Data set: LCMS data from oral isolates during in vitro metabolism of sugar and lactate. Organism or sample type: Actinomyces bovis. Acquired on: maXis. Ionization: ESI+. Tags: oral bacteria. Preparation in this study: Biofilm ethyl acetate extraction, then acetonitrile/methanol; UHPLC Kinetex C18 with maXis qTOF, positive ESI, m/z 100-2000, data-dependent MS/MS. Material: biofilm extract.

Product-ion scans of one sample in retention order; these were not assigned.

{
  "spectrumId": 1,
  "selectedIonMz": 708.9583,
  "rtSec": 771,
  "mz_array": [167.9796, 184.0695, 185.0754, 216.9197, 226.9493, 243.0404, 642.8781, 705.5695, 706.5582, 708.9634],
  "intensity_array": [19.0, 28.1, 23.6, 17.1, 27.0, 14.5, 15.6, 41.8, 26.7, 100.0]
}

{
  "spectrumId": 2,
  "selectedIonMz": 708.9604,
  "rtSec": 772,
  "mz_array": [184.0735, 185.0695, 189.1366, 226.9522, 376.1005, 564.5344, 704.5831, 705.5747, 706.5814, 708.9668],
  "intensity_array": [38.2, 23.4, 14.0, 18.5, 13.2, 20.8, 16.6, 34.6, 14.7, 100.0]
}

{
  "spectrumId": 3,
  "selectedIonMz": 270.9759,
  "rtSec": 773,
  "mz_array": [133.9763, 135.0024, 145.1036, 204.0264, 214.1206, 227.1741, 229.2125, 232.1112],
  "intensity_array": [66.7, 96.0, 93.4, 100.0, 76.0, 76.0, 46.7, 64.0]
}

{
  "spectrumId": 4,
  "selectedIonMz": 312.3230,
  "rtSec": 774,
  "mz_array": [150.1330, 158.9724, 160.9686, 175.9495, 176.0657, 226.9522, 269.3015, 272.2850, 310.1636, 312.3249],
  "intensity_array": [14.2, 12.7, 15.1, 11.1, 12.7, 12.0, 13.2, 11.5, 15.4, 100.0]
}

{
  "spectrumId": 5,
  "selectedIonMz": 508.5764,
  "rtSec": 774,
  "mz_array": [150.1232, 268.9358, 392.8880, 393.9064, 460.7805, 463.3602, 465.3322, 474.7955, 506.3263, 508.5820],
  "intensity_array": [12.0, 10.8, 9.2, 12.4, 10.6, 9.2, 9.7, 10.6, 17.9, 100.0]
}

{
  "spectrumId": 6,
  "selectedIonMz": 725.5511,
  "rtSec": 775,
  "mz_array": [146.9815, 333.2749, 502.4977, 520.5215, 542.4213, 542.4937, 543.4998, 666.4882, 667.4833, 723.6778],
  "intensity_array": [28.5, 10.1, 15.5, 11.8, 10.0, 100.0, 26.1, 27.8, 22.6, 12.7]
}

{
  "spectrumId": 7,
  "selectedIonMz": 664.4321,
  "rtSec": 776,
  "mz_array": [136.0050, 226.9635, 282.2817, 359.2389, 374.9291, 480.9060, 622.0369, 647.6298, 661.4582, 661.5128],
  "intensity_array": [55.1, 100.0, 72.0, 61.9, 49.1, 50.0, 74.6, 70.3, 66.1, 68.6]
}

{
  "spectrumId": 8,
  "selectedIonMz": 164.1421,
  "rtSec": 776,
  "mz_array": [106.0654, 115.0579, 120.0842, 134.0999, 135.1065, 136.1086, 146.0978, 147.1109, 148.1128, 149.1206],
  "intensity_array": [9.4, 9.9, 9.0, 53.4, 100.0, 16.1, 10.9, 9.4, 19.3, 27.0]
}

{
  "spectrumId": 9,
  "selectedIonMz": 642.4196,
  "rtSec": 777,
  "mz_array": [135.0053, 135.1183, 176.9907, 283.2336, 356.2836, 380.9529, 417.9351, 615.7222, 636.1313, 639.9650],
  "intensity_array": [86.0, 78.9, 86.0, 80.3, 100.0, 78.9, 86.0, 95.8, 81.7, 87.3]
}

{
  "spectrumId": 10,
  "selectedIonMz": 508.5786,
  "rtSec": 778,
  "mz_array": [137.1035, 158.9643, 217.9579, 265.9966, 276.9451, 346.8057, 405.2971, 458.2647, 487.9266, 506.5623],
  "intensity_array": [51.3, 61.6, 47.9, 47.0, 54.7, 47.9, 54.7, 59.0, 51.3, 100.0]
}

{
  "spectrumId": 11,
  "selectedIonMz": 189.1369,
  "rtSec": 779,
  "mz_array": [106.9048, 134.0967, 135.0961, 149.1202, 150.1188, 158.1028, 160.0985, 173.1081, 174.1165, 189.1377],
  "intensity_array": [16.3, 48.5, 13.0, 100.0, 13.9, 16.1, 12.3, 16.7, 14.3, 77.3]
}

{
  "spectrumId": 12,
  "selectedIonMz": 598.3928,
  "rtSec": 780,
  "mz_array": [158.9674, 226.9507, 266.1719, 279.1652, 299.2047, 335.2979, 362.9215, 499.5999, 596.4161, 598.3961],
  "intensity_array": [4.2, 6.1, 3.7, 4.4, 3.7, 4.5, 5.4, 4.8, 3.7, 100.0]
}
